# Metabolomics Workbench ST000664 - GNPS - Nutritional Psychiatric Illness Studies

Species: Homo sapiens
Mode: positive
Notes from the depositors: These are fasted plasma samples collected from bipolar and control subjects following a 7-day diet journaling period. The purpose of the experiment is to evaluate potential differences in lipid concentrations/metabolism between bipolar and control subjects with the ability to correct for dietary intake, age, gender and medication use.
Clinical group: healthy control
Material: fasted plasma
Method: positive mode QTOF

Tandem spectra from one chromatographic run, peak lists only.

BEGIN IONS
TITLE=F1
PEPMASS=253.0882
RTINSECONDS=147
59.063 44
88.938 3
114.953 2
116.968 72
134.979 6
152.991 2
195.036 100
253.092 10
END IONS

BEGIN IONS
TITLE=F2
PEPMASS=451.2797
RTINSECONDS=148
59.062 62
81.075 5
100.112 6
195.035 22
214.959 3
232.990 1
261.185 3
289.282 4
306.889 13
330.967 6
371.293 2
390.970 7
415.358 29
433.361 4
434.168 5
434.207 4
451.279 100
END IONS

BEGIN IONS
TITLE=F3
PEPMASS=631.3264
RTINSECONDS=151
59.063 5
104.108 3
146.980 1
195.035 2
253.096 2
326.178 3
327.225 39
341.307 3
487.277 38
511.208 1
546.351 100
572.319 1
596.131 2
613.457 2
631.328 66
END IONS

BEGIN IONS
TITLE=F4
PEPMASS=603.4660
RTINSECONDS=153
321.210 100
339.221 18
603.464 69
END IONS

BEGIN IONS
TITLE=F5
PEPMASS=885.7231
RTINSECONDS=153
321.210 51
339.219 11
546.352 2
562.326 1
601.545 2
603.466 100
885.720 24
END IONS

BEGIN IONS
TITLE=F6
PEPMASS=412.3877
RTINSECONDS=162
59.063 100
59.085 3
81.072 3
100.113 8
217.017 12
218.024 9
232.988 5
293.003 3
293.023 8
352.315 7
377.347 2
END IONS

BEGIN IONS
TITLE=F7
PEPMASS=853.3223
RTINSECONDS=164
217.018 23
217.102 3
637.318 1
659.289 59
660.281 2
695.363 2
735.282 2
793.225 3
793.271 1
853.317 100
END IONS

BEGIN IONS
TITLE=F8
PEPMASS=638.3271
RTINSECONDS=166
337.024 7
338.029 3
393.088 6
394.090 5
469.118 2
470.120 5
525.179 8
526.184 27
581.241 16
582.246 100
621.309 3
636.261 1
END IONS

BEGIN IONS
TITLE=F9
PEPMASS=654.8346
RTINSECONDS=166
337.023 5
393.086 5
469.117 3
525.179 15
526.183 3
581.242 53
582.245 12
637.305 100
638.309 34
END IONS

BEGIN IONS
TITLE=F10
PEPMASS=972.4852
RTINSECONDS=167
393.089 1
469.118 1
525.178 2
581.242 15
582.245 1
637.305 100
638.302 2
654.328 21
972.479 18
END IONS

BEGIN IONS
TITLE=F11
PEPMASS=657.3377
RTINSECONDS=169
338.028 1
339.033 1
395.089 2
525.190 1
526.189 2
527.192 4
528.189 6
581.241 4
582.245 4
583.248 10
584.252 31
637.306 9
638.309 8
639.310 6
640.316 100
654.335 2
655.353 1
657.339 24
END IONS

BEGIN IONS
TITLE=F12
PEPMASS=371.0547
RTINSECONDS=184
59.063 55
59.083 5
73.048 7
114.954 4
116.967 39
118.988 7
129.054 9
195.036 91
232.983 10
266.997 5
268.263 23
293.003 16
310.990 15
329.007 21
353.038 4
353.331 5
355.070 14
371.052 100
END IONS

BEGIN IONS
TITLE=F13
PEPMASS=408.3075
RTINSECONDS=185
81.019 15
94.027 6
149.022 4
150.089 5
164.103 6
192.138 7
195.123 8
206.152 9
220.166 9
221.175 76
222.187 6
248.163 6
250.177 100
266.172 37
362.307 26
391.344 8
406.292 19
408.310 96
END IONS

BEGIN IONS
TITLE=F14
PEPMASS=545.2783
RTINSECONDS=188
67.059 1
131.023 3
144.943 1
165.031 7
183.042 15
229.001 40
272.052 2
361.095 2
379.109 21
435.169 100
545.280 31
END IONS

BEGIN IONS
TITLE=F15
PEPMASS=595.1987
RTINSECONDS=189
59.062 16
279.217 17
317.206 2
401.184 13
406.376 13
412.850 2
418.388 4
472.851 4
488.069 6
515.370 15
535.133 2
559.457 13
559.490 4
560.469 100
560.503 16
577.487 14
578.488 48
595.207 63
END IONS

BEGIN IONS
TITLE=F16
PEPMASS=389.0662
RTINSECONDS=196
116.968 26
134.976 4
152.990 1
195.035 100
195.087 1
329.240 6
371.055 20
371.077 2
389.064 8
END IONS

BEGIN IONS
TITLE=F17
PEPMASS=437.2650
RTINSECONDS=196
59.062 54
98.971 5
195.037 2
256.963 14
274.989 6
419.345 11
437.267 100
END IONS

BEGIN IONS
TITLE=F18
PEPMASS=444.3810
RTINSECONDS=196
59.063 27
100.113 5
309.205 6
309.221 4
310.210 32
323.228 20
324.230 100
327.225 7
328.219 5
341.242 9
342.240 28
381.371 3
383.238 2
383.255 3
384.248 42
384.302 2
386.333 4
402.257 3
END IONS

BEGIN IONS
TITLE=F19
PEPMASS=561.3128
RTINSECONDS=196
217.018 100
367.281 14
501.277 2
561.313 33
END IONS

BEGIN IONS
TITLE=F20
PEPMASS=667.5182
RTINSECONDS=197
309.210 19
323.229 37
324.230 2
327.219 5
341.238 11
353.233 1
365.245 1
382.258 1
383.250 8
401.267 1
415.274 1
607.501 27
625.507 2
625.530 1
665.402 1
667.520 100
END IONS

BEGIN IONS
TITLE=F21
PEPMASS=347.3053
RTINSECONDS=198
57.072 16
58.075 2
71.084 6
125.127 10
195.030 15
237.080 42
255.262 14
273.270 16
283.200 4
287.224 11
329.296 100
347.302 29
END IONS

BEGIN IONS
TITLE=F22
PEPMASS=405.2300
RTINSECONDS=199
59.059 5
60.062 1
94.077 3
149.023 2
176.148 2
195.034 7
211.141 5
217.021 1
323.219 4
327.298 6
341.234 15
345.220 14
405.229 100
END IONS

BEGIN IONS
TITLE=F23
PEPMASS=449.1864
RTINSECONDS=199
59.061 2
83.045 2
104.993 12
117.011 13
147.022 2
165.030 3
179.046 2
195.034 4
213.008 4
243.020 18
315.219 8
356.075 3
367.280 100
389.252 7
389.270 13
393.070 3
417.154 9
449.188 54
END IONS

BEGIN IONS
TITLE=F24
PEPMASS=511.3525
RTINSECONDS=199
59.064 39
59.078 7
317.188 6
368.266 25
390.964 19
493.349 7
493.415 21
511.348 100
END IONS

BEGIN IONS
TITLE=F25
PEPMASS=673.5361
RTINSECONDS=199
315.228 2
328.330 2
329.244 100
367.286 12
389.260 5
548.024 1
613.403 2
613.510 6
673.537 59
END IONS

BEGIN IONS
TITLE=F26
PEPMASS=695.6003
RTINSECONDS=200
59.063 4
184.070 1
217.016 13
329.237 2
350.301 14
351.307 100
355.920 2
359.017 2
367.279 2
411.047 32
411.071 1
577.272 3
580.540 18
635.402 2
635.444 3
635.474 7
635.502 1
695.602 28
END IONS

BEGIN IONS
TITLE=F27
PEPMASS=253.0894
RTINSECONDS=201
59.062 44
88.937 2
114.952 2
116.968 72
134.979 6
152.988 3
195.036 100
253.091 11
END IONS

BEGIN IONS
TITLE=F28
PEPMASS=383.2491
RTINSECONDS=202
309.209 4
323.226 100
324.231 4
325.295 1
327.208 1
341.236 19
359.252 2
383.251 16
END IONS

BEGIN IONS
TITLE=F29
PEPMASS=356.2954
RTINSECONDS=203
95.086 2
253.141 2
297.276 2
339.330 12
356.295 100
END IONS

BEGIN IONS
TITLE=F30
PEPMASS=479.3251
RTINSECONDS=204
59.062 37
195.030 9
309.203 1
323.228 5
341.230 1
479.329 100
END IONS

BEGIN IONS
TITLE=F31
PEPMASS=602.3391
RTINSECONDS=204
81.020 7
178.112 13
207.163 10
217.019 100
219.181 7
220.165 15
221.176 63
222.183 7
249.169 13
250.181 57
266.174 27
330.093 9
362.303 9
384.196 10
408.313 88
481.201 15
482.232 7
540.184 8
END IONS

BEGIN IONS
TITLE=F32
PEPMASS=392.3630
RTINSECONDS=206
57.072 3
59.062 100
71.089 3
113.061 4
149.023 56
150.027 32
167.044 3
168.036 5
174.127 3
204.192 5
234.203 9
259.059 3
271.946 6
310.178 3
333.289 4
351.306 6
375.290 5
392.359 61
END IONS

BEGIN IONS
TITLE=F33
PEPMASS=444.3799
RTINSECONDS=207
59.062 73
309.217 1
310.213 2
323.227 2
324.232 5
342.238 1
384.252 1
427.317 1
444.380 100
END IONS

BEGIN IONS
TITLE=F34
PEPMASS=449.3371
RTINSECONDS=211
59.061 78
116.964 6
195.033 13
337.013 10
367.279 18
389.250 3
449.338 100
END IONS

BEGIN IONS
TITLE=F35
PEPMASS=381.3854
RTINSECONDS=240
95.086 14
137.131 10
172.941 48
195.035 19
200.972 19
214.992 21
234.951 9
238.997 47
260.957 87
265.270 22
276.991 10
298.953 13
320.998 39
321.212 52
346.202 20
363.327 37
364.322 14
381.384 100
END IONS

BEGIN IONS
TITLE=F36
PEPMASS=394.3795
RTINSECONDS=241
59.062 100
89.060 1
133.085 2
149.024 2
150.028 2
151.035 1
195.123 12
232.982 4
293.007 3
311.009 1
335.052 1
377.227 1
377.261 7
377.325 9
394.380 40
END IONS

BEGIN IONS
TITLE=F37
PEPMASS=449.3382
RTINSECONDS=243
59.062 86
59.087 1
386.969 1
407.261 2
417.325 4
431.232 4
449.335 100
END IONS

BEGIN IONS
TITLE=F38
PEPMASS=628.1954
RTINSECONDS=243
207.030 8
223.063 24
241.077 8
266.999 10
268.973 4
281.051 15
297.083 13
341.015 11
341.028 5
355.069 73
359.021 3
371.101 100
415.248 4
429.089 15
445.114 18
593.156 5
611.166 9
628.197 56
END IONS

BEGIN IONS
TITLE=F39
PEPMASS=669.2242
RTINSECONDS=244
59.062 23
184.069 1
219.170 1
470.787 2
590.855 4
606.903 5
609.163 1
669.215 100
END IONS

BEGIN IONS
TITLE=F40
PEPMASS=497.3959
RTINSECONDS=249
59.064 23
59.070 4
89.061 3
177.114 3
178.114 3
184.072 13
185.085 5
283.174 16
284.175 9
393.071 3
402.340 2
415.272 15
441.211 9
462.400 2
479.331 9
480.378 8
480.402 2
497.397 100
END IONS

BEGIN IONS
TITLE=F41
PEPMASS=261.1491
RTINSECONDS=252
98.976 100
99.977 5
139.995 50
141.002 8
158.997 24
159.037 9
160.001 22
200.021 5
201.051 15
END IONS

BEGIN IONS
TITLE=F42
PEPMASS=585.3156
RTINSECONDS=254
116.966 7
134.981 2
152.988 2
195.035 100
371.228 2
372.229 2
568.459 2
585.315 21
END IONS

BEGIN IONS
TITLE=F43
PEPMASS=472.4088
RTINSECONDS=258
59.062 67
278.213 4
351.251 13
352.265 62
370.268 5
412.273 10
413.263 100
430.294 15
455.363 20
END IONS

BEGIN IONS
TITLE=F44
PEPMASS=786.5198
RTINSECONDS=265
59.063 7
184.073 44
726.508 1
786.519 100
END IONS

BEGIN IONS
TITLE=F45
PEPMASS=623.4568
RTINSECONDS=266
59.063 14
343.220 1
429.254 2
540.252 2
558.258 2
558.301 1
563.292 3
565.391 1
606.272 1
606.486 1
614.954 1
623.458 100
END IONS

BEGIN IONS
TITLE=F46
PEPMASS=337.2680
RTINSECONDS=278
59.062 13
171.030 2
216.956 5
279.095 100
END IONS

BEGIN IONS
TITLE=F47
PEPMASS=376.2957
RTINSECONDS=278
57.073 1
95.089 3
256.951 1
256.967 7
267.273 6
274.967 1
315.990 3
341.273 10
341.295 8
341.320 7
359.322 4
374.270 7
376.296 100
END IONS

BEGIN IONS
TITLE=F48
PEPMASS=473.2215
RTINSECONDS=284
57.072 1
117.010 2
147.020 11
147.117 4
159.020 2
165.031 4
210.992 3
225.068 1
229.002 4
305.033 5
335.177 1
361.097 11
361.194 3
387.149 1
417.160 100
417.253 1
473.223 44
END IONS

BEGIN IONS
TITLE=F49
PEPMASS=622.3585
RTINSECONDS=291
215.142 5
223.052 19
224.055 10
271.205 8
272.209 11
279.115 15
280.118 12
335.177 12
336.181 17
397.059 5
398.065 5
434.158 6
453.124 14
454.127 28
509.186 36
510.189 100
565.246 13
566.251 73
END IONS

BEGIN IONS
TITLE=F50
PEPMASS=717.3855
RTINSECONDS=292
86.098 1
97.077 55
184.073 39
282.277 12
283.285 7
644.279 15
717.382 100
END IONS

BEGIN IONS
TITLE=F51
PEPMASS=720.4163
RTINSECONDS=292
100.112 10
184.074 4
509.176 1
565.262 1
621.307 4
718.102 1
720.413 100
END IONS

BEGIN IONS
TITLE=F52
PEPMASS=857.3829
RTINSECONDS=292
116.969 3
184.076 1
195.035 23
237.082 100
622.320 3
643.284 4
643.308 1
780.295 1
797.447 1
857.380 50
END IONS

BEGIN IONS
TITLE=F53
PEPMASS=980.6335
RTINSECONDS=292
360.178 1
621.280 1
621.312 9
622.315 2
623.325 1
638.342 5
643.291 100
786.591 2
950.425 2
950.448 1
950.931 1
980.646 12
END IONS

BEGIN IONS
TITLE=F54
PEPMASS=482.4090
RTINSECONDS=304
89.062 7
125.132 2
133.085 22
149.027 3
177.112 20
178.087 3
195.034 2
225.067 3
239.153 2
283.055 4
283.173 100
284.050 5
405.380 9
427.367 3
441.297 15
447.381 13
465.381 67
480.850 2
END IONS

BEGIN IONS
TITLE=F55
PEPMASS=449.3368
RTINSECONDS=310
59.062 100
111.090 2
195.040 2
254.937 3
359.205 5
389.349 3
431.054 5
431.257 7
431.398 18
449.336 68
END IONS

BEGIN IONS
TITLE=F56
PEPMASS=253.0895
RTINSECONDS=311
59.063 34
88.937 2
114.952 2
116.968 64
134.978 5
152.989 3
195.036 100
253.090 8
END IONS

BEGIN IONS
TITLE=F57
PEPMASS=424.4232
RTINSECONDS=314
59.062 100
89.062 10
129.098 5
133.089 6
149.021 21
153.009 3
167.035 7
177.106 5
195.028 13
239.150 61
364.188 21
389.390 8
407.314 5
407.342 30
407.383 16
424.418 22
END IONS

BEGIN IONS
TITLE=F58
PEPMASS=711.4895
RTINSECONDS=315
59.062 6
184.071 2
217.020 2
514.461 14
564.488 3
638.441 14
697.523 10
711.500 100
END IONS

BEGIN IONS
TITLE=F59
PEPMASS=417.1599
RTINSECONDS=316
147.015 6
147.117 10
162.946 22
223.052 9
229.005 5
236.238 5
264.271 6
271.214 5
335.183 11
348.246 27
348.744 6
357.251 89
357.755 12
361.093 9
361.108 9
366.257 14
386.772 7
417.160 100
END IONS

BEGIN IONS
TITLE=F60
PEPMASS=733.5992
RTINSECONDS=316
184.073 32
657.538 2
675.543 100
733.588 19
END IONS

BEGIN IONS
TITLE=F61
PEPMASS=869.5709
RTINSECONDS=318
184.073 20
575.496 2
675.544 100
697.529 5
698.555 1
749.451 1
749.482 2
809.485 3
811.590 1
852.596 2
869.566 20
END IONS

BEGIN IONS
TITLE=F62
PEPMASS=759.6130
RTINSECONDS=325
184.073 28
683.551 1
701.559 100
END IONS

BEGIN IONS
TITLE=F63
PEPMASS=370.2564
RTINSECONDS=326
55.058 2
79.055 2
86.098 3
104.110 2
118.919 5
162.947 19
180.959 5
184.069 2
222.018 4
239.147 2
240.030 3
262.252 13
294.213 3
352.254 4
353.340 3
353.356 2
361.255 30
370.259 100
END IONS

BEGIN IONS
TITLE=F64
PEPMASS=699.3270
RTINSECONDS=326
119.083 18
184.069 15
515.469 38
516.464 19
638.442 57
640.459 29
640.490 100
675.546 95
697.540 45
END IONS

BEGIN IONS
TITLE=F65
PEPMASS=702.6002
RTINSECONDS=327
86.097 1
125.000 3
184.073 100
185.076 20
684.552 5
700.318 2
END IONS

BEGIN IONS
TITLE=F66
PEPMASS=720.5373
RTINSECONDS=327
184.073 7
185.088 1
239.088 1
262.254 2
280.263 1
370.248 1
381.310 1
461.782 1
500.479 8
518.493 9
579.534 2
621.346 18
650.429 1
680.406 1
680.430 3
690.997 8
701.563 1
720.534 100
END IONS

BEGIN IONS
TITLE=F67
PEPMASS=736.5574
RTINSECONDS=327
184.073 20
311.258 2
595.472 7
676.373 1
677.471 1
678.507 100
678.566 2
723.524 5
END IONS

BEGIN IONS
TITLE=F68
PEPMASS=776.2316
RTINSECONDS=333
184.073 10
207.032 4
223.065 6
266.998 5
281.050 15
297.084 6
341.018 14
355.069 39
359.028 3
371.102 35
429.089 21
445.119 24
503.106 15
519.141 6
593.461 4
717.451 8
741.195 18
776.230 100
END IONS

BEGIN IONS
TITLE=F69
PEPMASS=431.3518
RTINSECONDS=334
116.968 18
149.093 7
151.076 13
163.116 8
165.055 9
165.091 35
166.094 38
167.071 42
167.098 17
179.104 12
195.037 71
202.127 6
203.107 8
207.106 6
237.085 100
333.248 12
403.350 16
413.338 16
END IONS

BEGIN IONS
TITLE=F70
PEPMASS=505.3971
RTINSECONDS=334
59.063 100
116.966 1
177.087 2
403.352 1
445.360 4
445.378 2
470.364 2
503.809 2
505.402 58
END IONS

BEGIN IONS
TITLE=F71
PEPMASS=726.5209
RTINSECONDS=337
146.983 19
184.074 10
310.317 4
521.455 23
532.440 4
543.435 96
667.427 100
667.479 12
709.519 4
END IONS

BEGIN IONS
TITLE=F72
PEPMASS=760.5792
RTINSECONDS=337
125.002 1
184.074 21
185.081 1
341.019 1
619.440 1
619.470 4
700.295 1
701.538 1
702.566 15
723.541 1
727.543 1
738.483 1
760.579 100
END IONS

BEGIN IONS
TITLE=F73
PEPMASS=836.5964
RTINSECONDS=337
184.074 12
651.551 2
778.538 100
836.602 13
END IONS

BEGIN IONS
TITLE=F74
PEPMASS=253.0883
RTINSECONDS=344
59.063 37
88.937 3
114.952 2
116.968 67
134.979 5
152.991 3
195.037 100
253.092 10
END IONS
